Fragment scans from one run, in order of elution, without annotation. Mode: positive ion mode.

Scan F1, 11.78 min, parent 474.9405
135.0030 100
132.9878 14
184.9805 14
473.3440 13
270.9783 12
158.9642 12
226.9505 10
90.9782 7
200.9726 5

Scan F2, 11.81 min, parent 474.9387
135.0024 100
184.9794 22
132.9861 19
158.9624 18
473.3402 12
226.9511 10
136.0069 7
90.9775 7
270.9713 5

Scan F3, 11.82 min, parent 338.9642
135.0024 100
203.0522 18
205.0668 15
132.9854 9
227.0510 7

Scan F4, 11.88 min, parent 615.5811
615.5820 100
135.0020 15
296.9940 6
158.9621 4
90.9788 4
184.9763 3
129.9868 3

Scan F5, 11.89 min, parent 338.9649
135.0025 100
205.0659 15
203.0517 13
132.9883 12
200.9725 6
184.9833 6
136.0052 5
227.0487 5

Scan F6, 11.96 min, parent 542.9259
135.0028 100
270.9775 20
132.9859 13
227.0500 9
226.9499 9
158.9629 8
184.8858 8
296.9919 6
184.9812 6
271.9801 5
346.9729 4
202.9914 4
129.9878 4

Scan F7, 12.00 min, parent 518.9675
135.0027 100
179.0270 16
90.9775 13
517.3688 10
315.0033 10
247.0164 7
136.0100 6
270.9778 5
132.9878 5

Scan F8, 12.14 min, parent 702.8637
226.9511 100
158.9642 21
362.9255 15
430.9128 7
90.9768 7
294.9365 5
227.9541 2

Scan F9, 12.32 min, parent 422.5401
149.0114 100
131.0013 51
167.0228 43
415.9704 12
98.9767 10
132.0040 8
413.9726 7
393.9774 7
112.9924 6
373.9714 6
100.9913 6
395.9620 6
307.9938 6

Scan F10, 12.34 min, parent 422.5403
149.0123 100
131.0012 85
167.0220 57
112.9899 18
393.9699 16
100.9914 11
415.9697 10
331.9516 10
98.9751 9
150.0165 9
329.9607 8
153.0029 7
413.9728 7
166.9918 6
247.9078 6
185.0380 6
265.9856 6

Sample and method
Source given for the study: food metagenome
Mass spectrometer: maXis
This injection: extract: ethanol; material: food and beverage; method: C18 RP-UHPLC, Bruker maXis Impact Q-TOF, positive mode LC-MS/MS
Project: Global Foodomics dataset 3500
